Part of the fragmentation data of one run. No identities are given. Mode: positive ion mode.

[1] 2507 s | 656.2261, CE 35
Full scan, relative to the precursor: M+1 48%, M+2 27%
m/z	相対強度
207.1220	107
222.9823	208
267.1617	101
281.0406	41
296.9510	47
355.0523	549
371.0049	999
428.9606	72
444.9308	451
592.6888	140
609.6794	46

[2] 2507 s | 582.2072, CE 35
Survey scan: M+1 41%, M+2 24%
m/z	相対強度
355.0792	84
356.2626	144
370.9944	530
372.0265	999
519.8588	170

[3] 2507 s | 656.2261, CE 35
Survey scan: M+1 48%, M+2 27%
m/z	相対強度
207.1279	207
208.0805	51
223.1508	290
224.2719	169
267.0026	113
268.1453	52
281.1448	55
282.1405	59
297.1614	107
355.0995	556
356.1616	528
370.9448	739
372.0237	999
388.7668	52
414.8607	44
429.0042	78
430.0820	86
444.8173	165
445.9891	520
593.3750	326
594.0451	74
611.0225	87

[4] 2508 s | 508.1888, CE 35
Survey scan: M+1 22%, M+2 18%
m/z	相対強度
149.1492	70
166.9185	98
223.1077	273
281.0959	76
297.0000	371
371.0743	833
444.4837	200
445.1187	916
462.3742	999
490.1960	54

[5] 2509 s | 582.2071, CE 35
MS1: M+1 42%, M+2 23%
m/z	相対強度
223.1693	42
355.0811	114
370.9819	999
372.1190	84
519.0048	89

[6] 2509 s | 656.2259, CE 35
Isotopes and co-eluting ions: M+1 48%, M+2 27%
m/z	相対強度
190.9949	50
207.1352	119
223.1685	253
267.0566	85
281.1549	67
355.0198	579
371.0299	999
429.0148	47
444.9432	408
592.2614	111
592.9204	97

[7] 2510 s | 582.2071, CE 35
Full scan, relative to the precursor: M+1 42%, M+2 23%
m/z	相対強度
223.0465	44
355.2264	98
356.1642	158
370.9528	495
372.0348	999
520.0283	108

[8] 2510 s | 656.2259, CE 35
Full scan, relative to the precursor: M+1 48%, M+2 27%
m/z	相対強度
207.1209	89
209.1380	55
223.0598	150
224.1230	67
267.1599	60
268.0223	45
297.0039	82
355.1010	391
356.1778	514
371.0510	563
372.0698	999
429.3804	58
430.0985	47
444.9332	312
445.9553	440
575.3400	42
593.4791	189
638.9504	47

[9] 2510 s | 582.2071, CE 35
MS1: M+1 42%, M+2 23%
m/z	相対強度
223.0755	55
355.1504	65
356.1262	41
357.0572	195
370.9951	396
372.2080	368
373.0195	999
520.1708	49
520.9449	237

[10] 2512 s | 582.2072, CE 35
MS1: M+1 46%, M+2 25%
m/z	相対強度
355.0665	117
370.9365	999
372.0491	87
518.7018	130

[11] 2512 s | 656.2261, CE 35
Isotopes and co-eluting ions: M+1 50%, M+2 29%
m/z	相対強度
207.0671	134
223.1137	239
267.1310	115
280.9859	48
297.0453	70
355.1580	671
370.9784	999
428.8770	99
444.8854	420
592.6298	146

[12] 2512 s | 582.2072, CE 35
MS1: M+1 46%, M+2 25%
m/z	相対強度
223.1837	43
355.1221	73
356.0670	175
370.9504	530
371.9583	999
519.7919	156

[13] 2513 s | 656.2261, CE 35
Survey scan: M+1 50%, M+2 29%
m/z	相対強度
207.1328	144
208.0649	80
223.1197	317
224.0760	89
267.1370	155
267.9858	72
281.1946	78
297.1280	71
297.9924	82
355.1611	409
356.1871	548
370.9478	667
371.8989	999
429.0269	61
430.0381	130
445.1487	339
445.9358	418
577.4242	78
592.9949	120
593.8063	287
611.1456	85
611.8694	46

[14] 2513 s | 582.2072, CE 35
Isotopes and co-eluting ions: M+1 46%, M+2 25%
m/z	相対強度
223.0637	74
225.1435	50
298.8203	49
355.1493	82
356.0849	55
357.0750	133
370.9644	430
372.0685	363
373.0676	999
520.8182	291
537.8099	42

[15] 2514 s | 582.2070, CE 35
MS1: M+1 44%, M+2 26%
m/z	相対強度
355.0959	120
370.9743	999
372.0420	88
518.8693	103

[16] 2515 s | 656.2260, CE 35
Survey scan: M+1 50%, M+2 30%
m/z	相対強度
207.2142	110
223.1525	270
267.0956	103
281.0792	55
296.8981	56
355.1234	609
370.9575	999
428.9613	41
444.8906	371
592.5318	130

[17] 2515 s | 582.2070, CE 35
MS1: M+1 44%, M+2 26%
m/z	相対強度
355.0311	76
356.1738	133
370.9513	518
372.0469	999
519.1446	41
519.9678	153

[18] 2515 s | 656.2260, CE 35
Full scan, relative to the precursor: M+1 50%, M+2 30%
m/z	相対強度
207.1150	90
223.1271	222
224.1256	93
267.0693	111
281.0751	45
355.1084	407
356.0828	426
370.9102	471
371.8701	999
429.1213	51
430.2133	41
444.9669	216
445.9001	309
577.5436	47
592.3970	57
593.5883	238
610.8704	51
638.2990	45

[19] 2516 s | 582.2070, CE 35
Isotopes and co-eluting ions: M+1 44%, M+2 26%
m/z	相対強度
223.1939	40
281.1284	68
355.0211	126
356.2563	45
357.1980	222
370.9426	434
372.1566	453
372.9892	999
520.2713	119
521.0420	199

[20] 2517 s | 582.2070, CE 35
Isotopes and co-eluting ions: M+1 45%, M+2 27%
m/z	相対強度
223.0353	42
355.0554	123
370.9398	999
371.9121	89
518.9444	100

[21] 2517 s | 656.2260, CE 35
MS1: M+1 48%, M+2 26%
m/z	相対強度
191.0781	52
207.0535	105
223.1310	267
267.1038	122
281.1861	83
297.1794	56
355.0815	633
371.0325	999
429.1137	77
444.4302	43
445.0648	366
592.4747	149
593.1260	66

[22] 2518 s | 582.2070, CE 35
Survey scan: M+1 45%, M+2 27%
m/z	相対強度
355.2081	106
356.1749	138
370.9826	505
372.0121	999
519.3776	55
520.0290	109

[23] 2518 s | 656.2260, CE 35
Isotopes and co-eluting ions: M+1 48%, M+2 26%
m/z	相対強度
207.0600	161
208.1771	86
223.1344	247
224.1261	61
267.1550	75
268.0702	54
281.1236	48
282.1816	56
284.9346	83
297.1596	62
298.1869	67
354.9414	478
356.0618	580
371.0051	886
371.9820	999
429.0242	78
430.1635	160
445.1232	304
446.0100	447
593.5228	394
639.3419	47

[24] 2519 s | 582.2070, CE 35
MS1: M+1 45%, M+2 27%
m/z	相対強度
223.0788	56
281.1705	42
355.0851	90
356.4174	68
357.1268	217
370.9587	408
372.1050	375
373.0847	999
502.9245	50
520.7029	296

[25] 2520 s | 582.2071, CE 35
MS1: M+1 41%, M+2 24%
m/z	相対強度
223.1065	45
355.0504	123
370.9598	999
372.0374	104
518.8423	120

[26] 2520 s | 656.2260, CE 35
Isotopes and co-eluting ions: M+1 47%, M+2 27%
m/z	相対強度
207.1132	124
223.1391	292
267.1599	105
280.9917	50
296.9620	53
355.0519	559
370.9687	999
429.1131	88
445.0444	425
592.2189	93
592.8533	118

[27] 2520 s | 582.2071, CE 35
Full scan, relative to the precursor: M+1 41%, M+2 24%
m/z	相対強度
223.0946	42
355.0126	96
356.1191	171
370.9359	646
372.0129	999
519.2269	53
519.9162	152

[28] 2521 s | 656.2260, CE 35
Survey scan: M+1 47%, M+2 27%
m/z	相対強度
207.1644	191
208.2433	69
223.1566	295
224.2130	117
267.0778	113
268.1537	137
281.2646	106
282.2288	66
297.9748	66
355.1498	358
356.1684	488
371.0478	745
372.0051	999
429.0436	101
430.0658	106
444.9432	344
445.9705	600
575.1743	77
577.4056	85
592.7062	107
593.6696	152
610.7217	62

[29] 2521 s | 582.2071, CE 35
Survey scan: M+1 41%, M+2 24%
m/z	相対強度
281.1396	58
355.0964	73
357.1592	157
370.9380	354
372.0910	382
373.0065	999
519.9014	43
520.7514	233
538.2582	50

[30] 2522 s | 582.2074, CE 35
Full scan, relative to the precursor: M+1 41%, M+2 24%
m/z	相対強度
223.0662	54
355.1243	112
370.9072	999
371.9481	96
518.7912	112

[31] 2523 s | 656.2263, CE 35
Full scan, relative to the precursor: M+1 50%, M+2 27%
m/z	相対強度
207.0511	131
223.1132	201
267.1397	111
297.1987	56
355.1320	631
371.0032	999
428.9493	115
445.0024	420
592.3892	103
593.1540	66

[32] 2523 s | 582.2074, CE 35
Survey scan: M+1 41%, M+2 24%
m/z	相対強度
355.1366	75
356.1821	159
370.9567	539
371.9589	999
519.8770	166

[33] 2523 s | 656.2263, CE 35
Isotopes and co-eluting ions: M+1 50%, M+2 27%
m/z	相対強度
191.1751	41
207.0792	160
208.1734	119
222.9913	268
224.1565	151
267.0750	209
268.0581	69
355.0746	420
356.0955	629
370.9724	854
371.9708	999
388.7012	44
389.7556	43
429.2146	92
430.0017	104
444.3420	78
445.1098	242
445.9351	426
593.2808	166
594.0527	49
616.0156	47
638.8382	45

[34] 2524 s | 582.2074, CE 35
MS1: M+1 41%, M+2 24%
m/z	相対強度
281.0568	62
355.1688	57
356.3835	64
357.0494	125
371.0199	394
371.9201	277
373.0120	999
520.9589	228

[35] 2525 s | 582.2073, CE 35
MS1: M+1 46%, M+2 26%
m/z	相対強度
223.1366	47
355.1124	127
370.9963	999
372.0380	96
518.8419	110

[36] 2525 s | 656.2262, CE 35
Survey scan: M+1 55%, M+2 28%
m/z	相対強度
207.1485	145
223.0838	207
266.9857	146
281.1555	48
297.0840	99
355.1479	683
371.0851	999
429.1734	95
445.0007	495
592.7179	182
638.3668	45

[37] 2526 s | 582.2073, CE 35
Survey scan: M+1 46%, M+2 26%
m/z	相対強度
224.1174	43
355.0240	65
356.1162	185
371.0153	612
371.9535	999
519.8865	180

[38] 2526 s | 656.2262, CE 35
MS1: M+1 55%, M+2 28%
m/z	相対強度
192.0507	50
207.0798	130
208.1226	52
223.0689	160
224.1425	176
267.0212	156
268.1398	84
281.1505	58
282.3517	44
297.0825	51
298.0264	77
355.1650	453
356.2028	605
370.8949	577
372.0197	999
389.1487	50
429.9141	62
444.9472	302
446.0347	498
574.9830	63
593.0851	126
593.8281	264

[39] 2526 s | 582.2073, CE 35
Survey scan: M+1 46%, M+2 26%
m/z	相対強度
225.0526	45
281.0610	63
296.9458	41
355.1126	69
356.1949	53
357.2189	160
370.9496	408
372.0297	383
373.0408	999
520.2278	52
520.8596	248

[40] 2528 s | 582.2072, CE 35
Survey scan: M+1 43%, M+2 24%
m/z	相対強度
355.0961	115
370.9624	999
371.9730	71
518.8793	126

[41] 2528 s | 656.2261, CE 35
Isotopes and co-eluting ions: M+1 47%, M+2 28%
m/z	相対強度
207.2258	111
223.0722	195
267.0775	125
281.0580	48
296.9858	87
355.0822	619
370.9359	999
429.1406	108
444.8519	427
592.7619	143

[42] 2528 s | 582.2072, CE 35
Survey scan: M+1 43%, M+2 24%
m/z	相対強度
223.1075	44
355.1042	87
356.0952	175
371.1400	679
372.0003	999
519.8033	177

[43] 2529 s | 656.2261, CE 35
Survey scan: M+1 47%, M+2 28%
m/z	相対強度
207.0824	81
208.2585	53
223.1135	315
224.1429	94
267.1160	130
281.1170	140
297.1222	71
297.9803	68
355.0369	453
356.0406	540
371.0294	873
371.9650	999
389.7996	55
429.2202	65
430.1871	99
445.0168	217
446.0306	503
593.2119	237
593.9272	115
611.2795	50
638.9366	61
639.5993	80

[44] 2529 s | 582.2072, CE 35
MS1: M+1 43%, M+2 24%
m/z	相対強度
223.1078	48
281.2301	62
355.0619	106
356.0938	56
357.0288	161
370.9855	403
372.0871	434
372.9861	999
519.7882	50
520.8815	270
538.3320	58

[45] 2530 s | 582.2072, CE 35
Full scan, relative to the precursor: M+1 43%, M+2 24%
m/z	相対強度
355.0319	126
370.9734	999
371.9561	80
518.8720	107

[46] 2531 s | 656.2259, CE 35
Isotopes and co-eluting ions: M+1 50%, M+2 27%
m/z	相対強度
207.1179	146
223.1154	223
267.0552	114
281.1426	75
296.9014	41
355.1014	539
370.9764	999
429.1318	68
444.4849	86
445.1129	396
592.5379	199

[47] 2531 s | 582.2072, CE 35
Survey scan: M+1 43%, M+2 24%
m/z	相対強度
355.2714	101
356.2070	133
370.9886	505
372.0002	999
519.2628	62
520.0443	93

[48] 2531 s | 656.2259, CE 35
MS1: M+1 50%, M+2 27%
m/z	相対強度
207.2231	273
208.0818	79
223.0872	318
224.1609	136
267.0546	130
268.0615	92
281.1218	74
282.0618	79
297.0739	76
355.0207	592
356.2136	680
371.1114	942
372.0915	999
389.6534	56
430.0223	119
444.9353	266
445.9702	481
575.2513	55
592.7601	143
593.5954	225
611.7392	152
638.0280	75

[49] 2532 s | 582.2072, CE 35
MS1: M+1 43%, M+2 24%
m/z	相対強度
223.0553	64
355.1233	92
356.0818	46
357.1392	161
370.9426	390
372.0659	389
373.0702	999
519.9273	53
520.6898	183
538.4354	47

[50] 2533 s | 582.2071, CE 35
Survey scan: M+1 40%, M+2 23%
m/z	相対強度
355.1295	105
370.9757	999
371.9671	97
518.9223	97

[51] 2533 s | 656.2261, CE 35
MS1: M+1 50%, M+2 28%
m/z	相対強度
207.1661	125
223.0443	180
267.1556	76
297.0293	55
355.0644	521
371.0212	999
428.9119	101
444.9981	325
592.6539	204

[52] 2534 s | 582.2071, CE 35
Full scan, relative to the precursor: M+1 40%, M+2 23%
m/z	相対強度
355.0992	90
356.1273	145
371.0082	641
371.9814	999
519.8468	169

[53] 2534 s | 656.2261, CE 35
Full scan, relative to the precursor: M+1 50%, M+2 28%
m/z	相対強度
207.2328	96
223.0981	270
224.1063	183
267.1151	116
267.8535	54
281.2094	59
282.3012	62
297.0580	43
355.0755	497
356.0335	420
370.9456	593
371.9750	999
428.7733	42
430.0712	176
444.8745	257
446.0337	529
593.3526	215
594.0215	237
616.1660	44
621.3633	48

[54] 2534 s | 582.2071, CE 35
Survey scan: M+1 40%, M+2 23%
m/z	相対強度
223.1430	53
355.0674	70
356.2634	66
357.1490	150
370.9458	380
372.0010	310
372.9769	999
447.0585	41
520.8742	215
538.2096	46

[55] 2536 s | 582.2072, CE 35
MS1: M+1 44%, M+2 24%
m/z	相対強度
355.0939	111
371.0051	999
372.0189	78
518.9346	104

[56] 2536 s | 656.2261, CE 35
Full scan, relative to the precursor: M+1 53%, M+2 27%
m/z	相対強度
207.1469	128
223.1555	223
267.0543	106
281.1567	68
296.9895	57
355.1047	621
371.0015	999
429.1206	104
445.0156	403
592.7178	116

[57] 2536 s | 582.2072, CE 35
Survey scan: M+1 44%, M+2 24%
m/z	相対強度
355.0819	73
356.0633	167
370.9406	462
372.0115	999
519.1125	51
519.9909	163

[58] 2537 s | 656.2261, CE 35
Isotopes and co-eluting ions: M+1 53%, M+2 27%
m/z	相対強度
207.0627	149
208.1112	99
223.1282	198
224.1533	112
266.9854	131
268.1141	68
281.0553	65
282.2226	43
297.0698	55
298.0825	40
355.1405	395
356.1870	549
370.9766	742
371.9845	999
430.0170	177
444.9002	226
445.9047	457
577.6594	66
593.7158	310
610.8544	75
611.7386	60
638.5372	53

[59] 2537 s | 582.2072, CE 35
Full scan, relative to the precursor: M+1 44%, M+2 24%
m/z	相対強度
355.0506	75
356.2988	62
357.0849	109
370.3661	56
371.0201	296
372.0072	282
373.0172	999
520.2497	44
520.8946	218

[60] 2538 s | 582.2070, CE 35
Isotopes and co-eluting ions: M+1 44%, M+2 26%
m/z	相対強度
223.1140	42
355.1206	113
370.9998	999
372.0579	88
518.9216	111

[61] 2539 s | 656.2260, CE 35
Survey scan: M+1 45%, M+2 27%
m/z	相対強度
207.1426	120
223.0383	240
267.1055	114
281.1051	51
296.9267	59
355.0489	505
371.0319	999
429.0978	103
444.9493	471
592.7352	202

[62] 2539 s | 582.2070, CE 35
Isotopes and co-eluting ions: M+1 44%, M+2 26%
m/z	相対強度
355.1063	95
356.1446	134
370.9857	514
371.9665	999
520.0353	172

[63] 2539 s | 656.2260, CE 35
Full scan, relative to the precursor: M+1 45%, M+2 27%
m/z	相対強度
207.0899	141
208.1505	68
223.0763	335
224.1009	152
267.1922	83
268.1788	75
281.1409	57
282.2056	45
298.0273	75
355.1558	423
356.2123	532
370.9816	683
372.0843	999
429.1039	61
444.8937	185
445.9952	390
557.1555	44
575.2038	54
577.3377	44
593.0264	121
593.7567	327
611.3569	75

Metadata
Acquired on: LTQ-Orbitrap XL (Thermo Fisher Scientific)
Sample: blank or medium control
Study: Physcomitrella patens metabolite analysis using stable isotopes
